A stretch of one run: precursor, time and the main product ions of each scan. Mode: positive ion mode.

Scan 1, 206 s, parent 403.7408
89.059  100;
90.065  12;
133.085  90;
144.077  42;
166.090  46;
177.112  51;
188.102  48;
210.115  54;
221.138  13;
232.130  21;
254.139  17;
276.153  15;
384.237  18;
384.740  11;
393.251  9;
395.227  56;
395.728  21;
396.233  9

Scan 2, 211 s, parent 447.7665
89.059  100;
124.081  8;
133.086  90;
144.074  20;
166.091  30;
177.112  45;
188.103  38;
210.116  35;
221.137  19;
232.129  31;
254.142  18;
265.166  7;
276.158  12;
428.261  23;
428.765  7;
436.769  7;
439.253  61;
439.755  11

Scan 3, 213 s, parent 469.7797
89.059  100;
133.085  93;
144.077  21;
155.101  9;
166.090  40;
177.112  40;
188.103  23;
210.116  33;
221.139  22;
232.128  29;
243.152  11;
254.145  15;
265.162  8;
276.158  9;
450.274  21;
458.790  20;
461.267  60;
461.769  34

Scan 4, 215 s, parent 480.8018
89.059  100;
90.063  8;
102.066  9;
124.080  11;
133.085  91;
134.090  8;
144.077  23;
155.100  10;
166.090  19;
177.112  59;
188.102  14;
199.123  16;
210.117  8;
221.138  38;
243.154  10;
265.166  13;
472.288  9;
479.247  46

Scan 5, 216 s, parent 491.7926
89.059  100;
133.086  98;
144.077  27;
166.091  34;
177.112  54;
188.105  25;
210.116  29;
221.139  35;
232.130  21;
254.141  18;
265.163  12;
276.157  10;
472.289  21;
472.791  11;
480.801  33;
481.309  12;
483.279  58;
483.783  39

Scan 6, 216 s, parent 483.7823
80.054  6;
89.059  81;
90.063  7;
102.067  6;
133.085  100;
134.090  6;
144.077  16;
155.099  8;
166.090  28;
177.112  38;
188.103  19;
199.125  11;
210.117  10;
221.138  22;
232.130  11;
243.150  8;
254.146  7;
283.178  6

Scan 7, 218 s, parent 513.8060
89.059  85;
133.085  100;
144.077  17;
166.090  30;
177.112  45;
188.103  36;
199.124  14;
210.114  22;
221.139  23;
232.130  41;
254.144  22;
276.158  15;
502.817  24;
503.316  21;
505.293  75;
505.799  35;
506.296  14;
513.806  52

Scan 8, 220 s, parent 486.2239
103.037  14;
103.075  7;
138.091  12;
168.065  21;
168.108  7;
182.079  7;
244.098  8;
266.120  6;
285.125  6;
286.111  9;
289.123  6;
345.146  40;
346.146  7;
349.139  100;
350.138  14;
361.135  5;
362.143  8;
486.224  28

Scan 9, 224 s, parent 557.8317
89.059  78;
133.086  100;
144.077  13;
155.099  20;
166.090  10;
177.112  62;
188.104  18;
199.125  26;
221.140  33;
243.152  17;
254.144  16;
265.166  14;
546.842  13;
547.349  10;
549.323  31;
549.819  15;
550.323  11;
557.830  29

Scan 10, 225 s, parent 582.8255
89.059  27;
133.085  28;
144.078  9;
166.090  17;
177.112  14;
188.103  11;
210.116  8;
221.138  5;
232.131  8;
254.143  7;
276.153  7;
571.334  29;
571.832  13;
579.317  7;
579.844  37;
580.346  23;
580.851  13;
582.824  100

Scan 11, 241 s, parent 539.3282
80.054  11;
87.043  12;
89.059  93;
102.067  10;
124.080  20;
133.085  100;
144.077  13;
146.095  17;
155.099  17;
166.090  24;
177.111  67;
188.103  24;
199.126  18;
210.116  17;
221.139  31;
243.152  11;
254.144  11;
265.165  9

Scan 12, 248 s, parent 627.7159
87.043  12;
89.059  85;
102.067  11;
124.081  18;
133.085  100;
134.089  9;
144.077  13;
155.098  10;
166.090  17;
177.112  58;
188.104  15;
199.125  17;
210.116  10;
221.138  40;
232.129  14;
243.149  14;
265.164  14;
627.720  10

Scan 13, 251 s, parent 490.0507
80.054  30;
87.043  13;
89.059  99;
90.062  5;
102.067  49;
124.081  48;
131.070  6;
133.085  100;
144.077  9;
146.094  28;
155.099  32;
164.105  5;
166.091  8;
168.106  16;
177.112  59;
199.124  11;
221.138  22;
243.153  5

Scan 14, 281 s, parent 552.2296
80.054  35;
87.043  24;
89.059  83;
90.063  7;
102.067  44;
117.091  9;
124.081  48;
133.086  100;
144.078  9;
146.094  48;
155.099  25;
166.091  9;
168.108  12;
177.113  55;
199.126  21;
221.137  20;
529.214  14;
550.100  9

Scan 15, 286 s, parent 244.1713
125.036  6;
129.072  7;
145.054  6;
159.074  11;
160.994  7;
162.054  6;
167.033  9;
172.073  10;
174.088  7;
174.990  6;
180.082  9;
194.039  6;
198.997  7;
200.104  5;
217.117  7;
229.014  4;
244.169  100

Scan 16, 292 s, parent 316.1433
106.061  8;
109.051  6;
124.074  12;
178.054  6;
180.102  100;
181.102  15;
190.953  6;
196.065  9;
204.029  14;
221.184  7;
222.044  7;
224.059  9;
240.056  9;
241.057  8;
258.060  13;
291.127  6;
303.169  27;
305.781  5

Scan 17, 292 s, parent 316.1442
121.086  6;
124.074  17;
135.107  9;
138.089  5;
178.056  7;
180.101  100;
181.102  23;
194.050  7;
204.035  11;
216.014  6;
222.043  15;
224.059  9;
240.055  23;
242.070  6;
258.063  11;
259.192  5;
303.171  48;
304.174  11

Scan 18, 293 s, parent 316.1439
96.082  4;
122.093  5;
124.076  7;
136.074  4;
138.092  3;
178.058  11;
180.102  100;
181.103  9;
204.036  8;
206.044  5;
214.075  4;
222.043  15;
240.052  32;
241.066  5;
245.091  4;
303.171  27;
304.182  6;
305.189  4

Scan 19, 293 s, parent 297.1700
110.057  6;
124.075  16;
125.084  14;
126.091  25;
131.074  20;
136.077  8;
154.076  29;
163.079  6;
165.072  8;
166.087  100;
179.093  13;
180.102  59;
181.107  10;
210.115  5;
211.122  6;
235.130  26;
271.145  8;
279.171  7

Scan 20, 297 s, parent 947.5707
89.060  8;
124.081  15;
133.086  11;
157.083  7;
161.123  6;
178.951  6;
202.083  19;
313.152  54;
314.161  9;
325.155  22;
326.157  11;
490.233  10;
508.204  7;
615.316  100;
616.320  28;
617.328  29;
618.331  9;
631.285  9

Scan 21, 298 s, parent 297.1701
122.067  11;
124.078  27;
125.082  31;
126.092  64;
131.072  23;
133.091  12;
136.071  11;
140.078  12;
154.076  31;
166.085  100;
172.096  13;
179.096  20;
180.101  72;
181.104  10;
197.106  11;
235.131  43;
271.147  13;
279.227  30

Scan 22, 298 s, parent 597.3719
80.054  5;
87.045  4;
89.060  9;
124.078  11;
133.085  12;
146.094  5;
177.111  5;
180.102  100;
181.105  24;
303.170  45;
304.173  30;
305.183  21;
344.169  4;
345.180  6;
469.255  7;
470.263  6;
594.337  9;
595.348  10

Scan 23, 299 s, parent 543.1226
87.041  22;
89.059  40;
102.067  39;
117.088  15;
124.082  39;
133.084  23;
142.939  17;
144.075  17;
146.095  29;
155.099  15;
168.105  14;
177.112  62;
417.271  13;
422.097  11;
482.110  17;
541.123  100;
541.281  25;
543.124  35

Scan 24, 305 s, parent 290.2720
110.106  5;
111.074  8;
135.067  5;
135.119  6;
228.234  8;
242.249  49;
243.058  5;
246.245  7;
247.244  5;
273.240  7;
288.235  4;
290.268  100

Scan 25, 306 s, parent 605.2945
80.053  24;
89.058  74;
124.083  34;
133.087  100;
134.088  18;
146.094  27;
155.101  21;
164.094  23;
168.108  27;
177.112  74;
188.104  33;
221.136  38;
299.139  27;
301.156  17;
317.143  19;
373.197  17;
452.204  26;
605.292  70

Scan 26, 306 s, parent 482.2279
152.071  16;
194.080  39;
197.107  6;
209.058  7;
229.134  20;
230.138  7;
253.127  6;
272.119  7;
289.157  100;
290.155  17;
301.156  71;
302.156  21;
361.174  7;
391.145  12;
409.155  9;
443.275  7;
464.219  9;
482.233  68

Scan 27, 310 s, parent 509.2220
95.084  16;
102.065  36;
133.087  21;
177.116  17;
310.132  19;
348.133  27;
356.144  15;
384.146  100;
385.144  35;
386.149  16;
405.133  17;
439.326  14;
445.682  39;
446.688  83;
447.190  35;
447.681  40;
448.187  39;
448.691  47

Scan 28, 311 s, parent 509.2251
102.066  13;
126.044  10;
133.083  15;
150.041  25;
271.163  13;
310.135  13;
321.343  9;
384.147  22;
385.143  62;
385.202  11;
385.665  12;
445.164  10;
446.685  100;
447.185  80;
447.684  57;
448.187  31;
465.518  9;
472.157  12

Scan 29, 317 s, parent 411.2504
86.095  1;
133.100  1;
146.029  1;
176.115  1;
192.945  1;
244.030  1;
255.172  1;
291.158  1;
309.127  1;
311.051  1;
336.215  1;
346.047  1;
351.151  1;
377.275  1;
384.651  1;
392.282  1;
409.228  2;
411.250  100

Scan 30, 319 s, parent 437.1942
96.067  5;
136.086  4;
182.126  4;
203.058  6;
213.961  4;
233.032  4;
249.175  3;
298.122  4;
321.118  4;
396.268  4;
400.183  4;
407.120  6;
409.105  4;
414.166  5;
414.313  4;
425.168  4;
430.139  6;
437.194  100

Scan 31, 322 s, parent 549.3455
89.058  20;
102.069  20;
124.078  33;
133.085  45;
136.112  46;
146.094  18;
155.099  21;
164.072  16;
173.136  16;
177.112  28;
180.101  74;
221.166  15;
259.177  87;
260.184  17;
299.175  55;
300.179  27;
303.172  100;
424.260  37

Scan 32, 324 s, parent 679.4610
80.054  4;
89.060  7;
124.081  5;
133.087  6;
146.100  5;
168.111  3;
177.111  12;
188.104  5;
190.123  4;
199.124  5;
210.113  3;
221.138  4;
256.915  3;
265.161  3;
335.171  4;
347.947  4;
389.793  4;
679.461  100

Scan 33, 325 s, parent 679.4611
89.057  10;
102.069  4;
124.081  6;
133.084  8;
146.093  10;
155.099  3;
159.098  5;
177.111  14;
188.106  3;
190.122  4;
199.124  8;
232.138  4;
254.146  5;
353.216  3;
391.845  4;
676.519  5;
677.406  5;
679.460  100

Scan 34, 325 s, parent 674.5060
87.044  27;
89.061  65;
90.062  25;
111.065  25;
117.091  100;
124.081  43;
131.067  28;
133.087  50;
166.091  32;
177.112  73;
221.143  31;
259.156  29;
294.868  37;
357.145  39;
369.709  25;
521.310  30;
577.322  27;
674.510  86

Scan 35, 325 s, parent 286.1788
85.064  8;
86.096  8;
128.050  8;
135.080  6;
155.976  5;
160.079  5;
163.059  5;
164.193  8;
172.074  7;
174.054  9;
184.074  17;
185.074  8;
198.090  18;
199.096  8;
236.116  9;
256.155  8;
284.297  6;
286.177  100

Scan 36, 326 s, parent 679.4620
80.056  4;
89.058  12;
131.067  2;
133.088  8;
144.079  4;
168.108  6;
177.111  7;
188.102  3;
212.134  4;
243.154  4;
283.171  3;
369.152  3;
416.866  2;
424.426  3;
437.236  2;
616.360  2;
677.407  4;
679.462  100

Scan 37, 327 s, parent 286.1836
80.949  26;
81.067  32;
84.959  34;
113.967  36;
149.097  33;
154.067  26;
159.067  55;
160.073  41;
184.077  100;
186.055  58;
194.057  30;
198.091  33;
199.102  26;
212.099  34;
221.046  26;
226.211  62;
243.072  30;
251.197  29

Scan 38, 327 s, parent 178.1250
96.014  8;
109.101  7;
119.049  11;
140.988  7;
172.949  10;
178.124  100

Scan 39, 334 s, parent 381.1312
81.069  29;
139.054  23;
159.006  23;
173.077  34;
212.041  33;
243.935  30;
268.073  34;
281.088  24;
302.096  48;
304.119  30;
310.065  27;
321.384  37;
333.234  24;
362.074  100;
363.081  37;
379.197  23;
379.285  28;
381.132  88

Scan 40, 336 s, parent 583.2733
89.057  27;
93.068  16;
102.068  25;
119.086  16;
133.083  33;
144.064  75;
145.101  15;
177.114  43;
201.161  14;
221.139  25;
292.187  16;
463.226  17;
469.178  14;
501.353  22;
509.262  15;
558.008  20;
581.295  42;
583.278  100

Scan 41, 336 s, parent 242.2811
85.100  12;
107.084  7;
126.129  8;
223.101  5;
242.285  100

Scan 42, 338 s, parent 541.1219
133.085  5;
137.972  5;
154.105  6;
203.190  5;
213.104  7;
291.167  6;
309.184  10;
322.072  5;
371.219  6;
376.871  5;
422.091  6;
433.840  6;
452.110  7;
454.107  9;
482.123  9;
482.256  7;
539.169  6;
541.127  100

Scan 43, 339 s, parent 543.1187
89.057  7;
133.968  10;
177.114  9;
180.103  11;
187.075  11;
231.866  7;
245.052  8;
287.163  8;
289.183  9;
380.072  8;
386.994  7;
393.182  7;
421.159  8;
425.110  8;
426.115  8;
527.314  9;
541.127  100;
541.350  7

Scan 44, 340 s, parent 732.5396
89.062  76;
102.067  29;
117.091  86;
134.093  33;
175.129  61;
176.142  45;
177.112  62;
185.129  30;
221.140  62;
290.683  44;
404.886  39;
432.254  39;
437.205  35;
661.405  32;
715.515  49;
725.400  33;
730.877  44;
732.541  100

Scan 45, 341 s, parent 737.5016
102.069  4;
146.095  2;
177.116  3;
178.113  2;
185.780  2;
220.036  2;
254.136  2;
301.148  2;
445.264  2;
472.792  2;
482.220  2;
595.810  2;
650.034  2;
677.310  2;
733.461  2;
733.550  2;
734.482  2;
737.502  100

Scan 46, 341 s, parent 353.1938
81.069  6;
95.086  6;
103.076  8;
112.087  5;
117.078  6;
151.142  9;
170.049  5;
183.114  6;
198.152  10;
238.147  7;
292.167  9;
293.172  13;
294.175  10;
331.298  6;
344.135  7;
351.180  8;
351.210  11;
353.192  100

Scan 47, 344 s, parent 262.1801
147.118  4;
173.086  4;
181.954  8;
199.098  3;
199.133  5;
200.114  6;
201.115  3;
214.120  6;
229.146  26;
244.171  32;
245.176  12;
249.191  4;
262.184  100

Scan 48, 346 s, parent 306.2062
133.085  5;
139.145  5;
166.079  6;
171.105  7;
173.084  4;
174.082  6;
187.104  5;
214.131  4;
229.149  33;
244.169  100;
245.175  14;
246.125  8;
257.139  7;
282.043  6;
291.246  5;
306.209  56

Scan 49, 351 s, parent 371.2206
95.085  70;
103.040  43;
119.087  30;
149.144  41;
177.164  22;
191.953  30;
195.127  22;
243.134  45;
258.967  44;
290.927  32;
327.952  28;
331.949  34;
349.003  36;
361.283  30;
369.191  26;
369.245  40;
369.297  28;
371.217  100

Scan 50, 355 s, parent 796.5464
89.063  5;
133.085  5;
163.115  5;
177.028  5;
177.101  4;
185.135  5;
199.119  4;
225.101  6;
298.954  6;
299.138  8;
445.673  6;
465.213  6;
576.243  5;
729.025  8;
776.016  5;
793.513  9;
794.773  6;
796.545  100

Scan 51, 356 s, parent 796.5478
89.058  12;
117.090  8;
133.088  4;
158.105  5;
168.109  6;
210.121  4;
213.116  5;
313.176  5;
331.213  6;
425.269  5;
547.615  5;
574.267  6;
584.242  5;
735.478  6;
792.611  6;
793.510  9;
794.471  7;
796.549  100

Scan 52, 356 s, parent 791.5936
117.090  80;
131.069  68;
144.075  45;
155.017  43;
156.088  48;
169.083  51;
175.131  39;
218.085  49;
233.172  62;
285.125  52;
293.169  52;
362.209  43;
528.996  45;
584.203  41;
704.741  46;
788.329  48;
789.258  48;
791.593  100

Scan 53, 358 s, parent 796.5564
80.055  7;
102.056  7;
113.853  7;
251.082  7;
285.127  7;
385.171  9;
483.172  7;
509.313  8;
586.363  7;
741.056  7;
772.452  10;
782.495  9;
792.598  7;
793.501  10;
793.567  13;
794.388  7;
794.587  7;
796.547  100

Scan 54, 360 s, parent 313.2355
97.064  4;
97.099  4;
109.100  4;
123.083  5;
124.051  5;
125.002  3;
125.133  5;
127.002  4;
127.090  3;
147.114  3;
149.055  4;
153.126  4;
163.101  4;
181.118  4;
209.998  3;
223.173  4;
279.236  10;
313.235  100

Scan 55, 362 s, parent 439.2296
85.096  4;
107.087  5;
129.038  5;
149.134  6;
177.163  24;
178.164  4;
193.162  4;
198.079  4;
243.207  4;
318.805  6;
369.277  4;
373.983  4;
379.213  20;
380.212  5;
423.335  14;
424.329  5;
437.247  11;
439.233  100

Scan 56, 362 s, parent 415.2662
83.046  7;
119.085  7;
125.131  9;
129.056  7;
150.038  9;
158.823  8;
165.119  9;
166.097  11;
175.148  9;
176.148  9;
178.162  9;
190.978  8;
191.105  8;
241.115  8;
295.228  8;
343.398  8;
413.318  19;
415.261  100

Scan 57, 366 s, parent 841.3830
135.081  7;
197.131  10;
199.156  5;
202.191  6;
221.139  6;
279.217  7;
298.170  6;
339.223  6;
421.238  10;
547.349  6;
722.342  7;
780.574  6;
781.377  9;
782.366  7;
831.813  7;
837.524  12;
839.424  21;
841.386  100

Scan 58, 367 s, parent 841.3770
131.068  16;
178.117  9;
195.118  9;
265.159  9;
279.208  9;
301.154  7;
374.229  9;
461.268  9;
479.236  10;
541.258  9;
642.773  8;
722.376  9;
779.421  9;
781.360  16;
783.352  8;
838.446  8;
839.408  18;
841.387  100

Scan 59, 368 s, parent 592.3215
124.075  1;
180.102  27;
181.105  4;
214.147  1;
242.140  1;
259.143  1;
273.159  5;
299.138  11;
300.142  3;
301.155  100;
302.157  17;
303.170  25;
304.173  6;
305.184  4;
466.233  10;
467.237  3;
589.303  2;
592.321  6

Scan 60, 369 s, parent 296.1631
126.089  90;
133.063  39;
139.083  29;
141.090  30;
166.076  53;
167.097  44;
177.165  28;
179.141  30;
181.107  28;
195.107  100;
204.105  36;
211.120  62;
233.156  36;
234.123  95;
251.122  35;
279.230  31;
287.141  35;
288.147  54

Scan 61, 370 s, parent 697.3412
157.102  6;
177.111  5;
180.101  5;
190.118  4;
243.151  4;
255.207  5;
265.158  4;
457.252  7;
458.247  5;
517.262  7;
553.532  7;
577.303  11;
635.345  4;
637.329  15;
638.325  7;
657.269  7;
695.358  24;
697.345  100

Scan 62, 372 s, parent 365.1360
94.061  6;
125.108  10;
153.048  9;
153.953  6;
199.130  6;
214.118  7;
223.051  9;
242.073  7;
261.028  7;
289.003  5;
289.153  10;
300.072  5;
363.245  11;
365.138  100

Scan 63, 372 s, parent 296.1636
120.082  12;
126.091  100;
134.101  13;
152.090  12;
166.087  12;
167.094  36;
172.090  13;
174.099  20;
179.092  14;
180.100  24;
189.106  13;
196.099  13;
204.111  21;
234.121  69;
251.113  17;
259.108  15;
269.125  17;
277.218  23

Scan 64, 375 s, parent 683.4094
89.058  24;
133.086  27;
166.092  13;
168.103  16;
177.113  26;
188.104  16;
254.145  17;
520.151  21;
645.235  56;
646.245  18;
674.417  18;
674.757  14;
676.070  14;
676.742  14;
680.435  39;
681.432  19;
681.753  45;
683.406  100

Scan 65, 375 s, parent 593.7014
124.076  2;
133.087  1;
180.102  32;
181.105  4;
227.118  2;
241.133  2;
242.141  2;
243.150  2;
259.146  2;
273.160  6;
299.140  6;
301.155  100;
302.158  22;
303.170  32;
304.174  7;
466.234  11;
467.236  4;
591.318  12

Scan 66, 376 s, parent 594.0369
89.059  2;
124.078  2;
133.086  3;
180.102  26;
181.106  3;
199.125  2;
242.142  3;
273.159  6;
299.138  3;
301.155  100;
302.158  24;
303.170  40;
304.174  9;
466.232  10;
467.236  3;
591.318  18;
592.320  9;
594.029  2

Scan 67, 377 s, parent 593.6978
124.076  2;
180.102  31;
181.105  4;
227.118  1;
241.135  1;
242.142  2;
259.143  2;
273.160  5;
274.166  1;
287.140  1;
299.139  4;
301.155  100;
302.158  20;
303.169  29;
304.173  6;
466.234  9;
467.238  3;
591.318  12

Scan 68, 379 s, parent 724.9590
89.058  22;
121.064  14;
133.085  44;
165.092  7;
177.114  17;
221.137  12;
247.207  13;
265.167  10;
291.232  12;
303.146  7;
407.207  9;
495.254  9;
713.971  7;
716.451  8;
716.946  7;
722.484  40;
722.984  38;
724.958  100

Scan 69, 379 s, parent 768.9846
87.042  8;
89.059  20;
121.066  7;
124.081  9;
133.084  27;
177.111  21;
221.138  11;
243.157  7;
247.208  10;
291.233  12;
309.187  8;
335.260  7;
407.216  8;
757.998  10;
760.980  9;
766.506  40;
767.009  23;
768.988  100

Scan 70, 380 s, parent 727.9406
89.059  15;
121.066  7;
124.079  4;
133.084  16;
144.077  4;
177.111  8;
199.124  5;
210.116  4;
221.140  12;
243.151  5;
247.206  12;
291.231  4;
292.237  4;
716.945  7;
724.958  61;
725.461  59;
725.967  26;
727.936  100

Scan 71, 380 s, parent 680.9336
89.059  18;
133.085  33;
146.093  8;
165.093  8;
177.112  22;
221.141  11;
243.148  7;
247.208  6;
291.231  11;
451.230  6;
669.943  8;
670.441  8;
670.947  9;
672.421  18;
672.923  13;
678.458  33;
678.954  16;
680.932  100

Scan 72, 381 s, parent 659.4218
89.059  37;
121.064  22;
124.082  12;
133.086  46;
147.082  12;
177.111  30;
221.137  28;
247.205  18;
265.165  23;
291.232  22;
463.243  12;
650.411  22;
650.901  12;
651.407  16;
656.441  20;
656.493  12;
656.947  30;
659.421  100

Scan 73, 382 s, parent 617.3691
227.927  18;
243.942  23;
245.935  39;
246.921  23;
247.932  28;
269.937  20;
289.943  27;
290.927  23;
331.953  28;
393.968  41;
413.975  21;
455.990  28;
475.992  42;
477.989  23;
540.006  64;
558.017  18;
614.893  26;
617.371  100

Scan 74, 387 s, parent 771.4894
89.060  6;
131.079  3;
209.117  3;
243.890  4;
291.230  4;
395.256  26;
396.252  14;
399.266  3;
483.292  3;
567.300  3;
685.382  6;
765.525  3;
767.527  4;
768.482  6;
768.555  5;
769.420  3;
769.499  4;
771.491  100

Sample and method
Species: Homo sapiens
Instrument: maXis impact HD
Preparation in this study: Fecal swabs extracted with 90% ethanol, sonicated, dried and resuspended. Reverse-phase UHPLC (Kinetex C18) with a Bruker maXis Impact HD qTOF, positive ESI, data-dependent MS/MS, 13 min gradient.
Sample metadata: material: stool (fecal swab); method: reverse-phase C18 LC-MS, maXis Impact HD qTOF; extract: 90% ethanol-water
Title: American Gut Phase 1 - Metabolomics
Tags: human, stool, fecal, metabolome
MassIVE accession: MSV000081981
